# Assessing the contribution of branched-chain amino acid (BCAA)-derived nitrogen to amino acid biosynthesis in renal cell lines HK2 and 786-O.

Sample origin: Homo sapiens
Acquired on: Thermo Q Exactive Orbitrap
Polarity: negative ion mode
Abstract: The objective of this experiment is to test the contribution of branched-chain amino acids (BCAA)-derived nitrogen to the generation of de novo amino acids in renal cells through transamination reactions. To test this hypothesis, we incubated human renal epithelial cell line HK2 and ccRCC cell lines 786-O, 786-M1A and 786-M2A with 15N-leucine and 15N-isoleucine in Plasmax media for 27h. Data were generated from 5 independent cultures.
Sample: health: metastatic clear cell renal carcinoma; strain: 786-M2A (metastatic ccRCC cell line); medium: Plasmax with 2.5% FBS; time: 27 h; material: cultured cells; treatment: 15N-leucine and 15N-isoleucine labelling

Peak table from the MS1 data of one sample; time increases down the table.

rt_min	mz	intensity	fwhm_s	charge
7.19	591.009	9.6e4	6	-
7.19	213.185	9.0e4	105	-
7.19	328.168	9.0e4	14	-
7.19	417.178	8.7e4	19	-
7.19	215.092	8.4e4	11	-
7.19	473.095	7.3e4	7	-
7.19	187.097	6.2e4	24	-
7.19	173.081	6.0e4	25	-
7.19	531.054	5.7e4	10	-
7.21	293.175	5.0e5	39	1
7.21	123.902	2.9e5	7	-
7.21	275.097	2.0e5	11	-
7.21	96.972	1.8e5	30	-
7.21	287.006	1.5e5	13	-
7.21	111.008	8.1e4	6	-
7.21	284.267	8.0e4	10	-
7.21	143.034	7.4e4	38	-
7.21	110.024	7.2e4	47	-
7.21	75.008	6.9e4	76	-
7.21	233.102	5.6e4	9	-
7.21	173.045	5.5e4	11	-
7.23	130.957	7.6e5	9	-
7.23	135.894	4.0e5	25	-
7.23	238.127	3.6e5	16	-
7.23	154.036	2.8e5	96	-
7.23	154.087	1.9e5	44	-
7.23	112.985	1.9e5	32	-
7.23	137.891	1.7e5	16	-
7.23	82.954	1.5e5	11	-
7.23	118.951	1.1e5	28	-
7.23	274.104	1.0e5	6	-
7.23	115.053	8.2e4	9	-
7.23	475.093	6.0e4	13	-
7.23	76.959	5.8e4	29	-
7.23	533.050	5.8e4	9	-
7.25	103.999	5.8e5	24	-
7.25	138.860	4.1e5	21	-
7.25	168.835	3.0e5	33	-
7.25	98.024	2.3e5	107	-
7.25	135.970	1.8e5	197	-
7.25	161.045	9.8e4	15	-
7.25	172.842	9.4e4	11	-
7.25	189.076	8.3e4	11	-
7.25	244.118	8.1e4	6	-
7.25	174.839	7.7e4	10	-
7.25	147.029	6.3e4	17	-
7.25	146.045	5.4e4	18	-
7.27	92.928	6.6e5	8	-
7.27	174.828	1.0e5	10	-
7.27	155.071	7.8e4	32	-
7.27	260.979	6.4e4	20	-
7.27	153.868	6.4e4	14	-
7.27	309.033	5.9e4	15	-
7.27	132.862	5.5e4	5	-
7.30	170.832	5.2e5	33	-
7.30	172.829	2.7e5	33	-
7.30	87.008	1.5e5	39	-
7.30	130.087	7.4e4	97	-
7.30	341.170	6.1e4	15	-
7.30	239.128	6.0e4	25	-
7.30	149.045	5.5e4	25	-
7.32	173.828	6.1e5	28	-
7.32	124.121	3.2e5	14	-
7.32	76.970	2.0e5	21	-
7.32	114.936	1.4e5	5	-
7.32	160.097	1.4e5	19	-
7.32	131.071	5.7e4	28	-
7.32	83.014	5.4e4	15	-
7.32	240.021	5.4e4	11	-
7.34	234.157	1.0e5	112	-
7.34	202.048	1.0e5	14	-
7.34	158.982	9.0e4	15	-
7.34	206.102	8.0e4	18	-
7.34	258.981	7.3e4	20	-
7.34	185.006	6.0e4	14	-
7.34	242.051	5.4e4	19	-
7.36	123.902	7.9e5	9	-
7.36	125.900	2.6e5	13	-
7.36	96.977	2.2e5	21	-
7.36	197.807	1.2e5	26	-
7.36	174.828	9.8e4	26	-
7.36	455.079	7.5e4	17	-
7.38	121.029	7.4e5	32	-
7.38	141.016	6.7e4	15	-
7.40	84.009	3.5e5	83	-
7.40	195.810	1.0e5	24	-
7.40	199.804	7.7e4	22	-
7.40	204.087	5.6e4	15	-
7.40	219.208	5.2e4	19	-
7.42	303.057	5.3e4	10	-
7.45	182.031	7.9e5	6	-
7.45	119.947	9.7e4	59	-
7.45	175.825	6.9e4	28	-
7.45	94.993	5.9e4	29	-
7.47	138.860	2.5e5	19	-
7.47	165.005	2.1e5	27	-
7.47	301.071	6.4e4	106	-
7.47	226.976	5.1e4	13	-
7.49	335.048	7.4e5	15	1
7.49	168.018	1.7e5	21	-
7.49	224.979	1.4e5	17	-
7.49	139.026	9.5e4	19	-
7.51	189.002	1.6e5	17	-
7.51	228.994	5.4e4	18	-
7.53	166.013	2.5e5	23	-
7.55	167.014	7.8e4	10	-
7.57	76.970	2.1e5	19	-
7.57	215.781	7.1e4	18	-
7.59	213.783	9.4e4	24	-
7.59	167.014	6.3e4	8	-
7.59	220.992	5.4e4	18	-
7.62	246.897	7.6e4	36	-
7.62	219.183	6.2e4	13	-
7.62	211.785	5.8e4	23	-
7.64	138.019	6.0e5	8	-
7.64	85.029	2.2e5	43	-
7.64	180.925	8.8e4	32	-
7.64	286.890	6.5e4	33	-
7.66	114.056	4.8e5	8	-
7.68	138.019	6.9e5	19	-
7.68	165.040	6.0e5	158	-
7.68	125.097	9.2e4	105	-
7.72	285.045	7.3e4	23	-
7.74	259.058	1.2e5	27	-
7.76	182.074	3.7e5	25	-
7.76	85.029	2.0e5	14	-
7.76	371.135	8.0e4	19	-
7.78	260.997	3.2e5	32	-
7.78	244.066	2.6e5	35	1
7.78	203.053	2.0e5	20	-
7.78	239.029	5.1e4	20	-
7.78	112.017	5.1e4	5	-
7.81	98.024	2.1e5	28	-
7.83	262.995	3.2e5	30	-
7.83	91.040	8.1e4	102	-
7.83	183.075	6.7e4	28	-
7.85	129.092	5.0e5	13	-
7.85	243.045	6.7e4	18	-
7.85	112.017	5.7e4	18	-
7.89	154.947	4.0e5	18	-
7.89	164.038	1.2e5	22	-
7.91	163.061	1.4e5	204	-
7.93	219.183	8.8e4	46	-
7.95	111.020	2.7e5	35	-
7.95	78.919	1.1e5	37	-
7.97	253.092	1.4e5	23	-
8.00	90.971	3.0e5	50	-
8.02	289.069	9.3e4	20	-
8.02	196.902	5.2e4	55	-
8.04	289.006	6.6e4	20	-
8.06	267.024	1.5e5	19	-
8.06	394.970	5.7e4	16	-
8.08	154.947	6.3e5	10	-
8.10	173.092	1.5e5	20	-
8.10	292.891	8.0e4	56	-
8.12	221.800	2.2e5	79	-
8.12	225.795	1.7e5	80	-
8.14	223.797	3.1e5	74	-
8.14	154.087	1.7e5	90	-
8.14	234.921	9.4e4	54	-
8.14	219.163	9.2e4	91	-
8.14	174.961	6.5e4	51	-
8.19	93.019	6.4e4	100	-
8.21	219.166	7.7e4	37	-
8.21	312.010	6.0e4	57	-
8.21	201.026	5.1e4	16	-
8.23	313.930	2.3e5	60	-
8.23	184.967	1.7e5	77	-
8.23	140.978	8.1e4	68	-
8.25	183.015	2.1e5	51	-
8.25	312.913	8.1e4	52	-
8.25	268.924	6.5e4	52	-
8.25	222.914	5.7e4	59	-
8.27	78.919	1.3e5	20	-
8.27	206.949	8.4e4	64	-
8.29	154.947	8.6e5	26	-
8.29	129.092	4.8e5	10	-
8.29	146.965	3.5e5	42	-
8.29	174.954	3.2e5	51	-
8.29	85.029	2.2e5	28	-
8.29	195.905	1.9e5	69	-
8.29	310.901	1.9e5	54	-
8.29	294.903	1.7e5	52	-
8.29	252.883	1.7e5	57	-
8.29	254.881	1.7e5	52	-
8.29	132.923	1.2e5	125	-
8.29	140.919	9.3e4	63	-
8.29	265.147	7.7e4	83	-
8.29	211.133	7.1e4	199	-
8.31	173.957	4.3e5	59	-
8.31	162.959	2.8e5	61	-
8.31	76.970	2.6e5	44	-
8.31	96.977	2.6e5	92	-
8.31	334.895	1.9e5	49	-
8.31	332.858	6.9e4	46	-
8.33	228.931	3.7e5	59	-
8.33	272.882	2.5e5	77	-
8.33	188.939	1.5e5	61	-
8.33	167.057	1.1e5	188	-
8.36	400.867	1.2e5	46	-
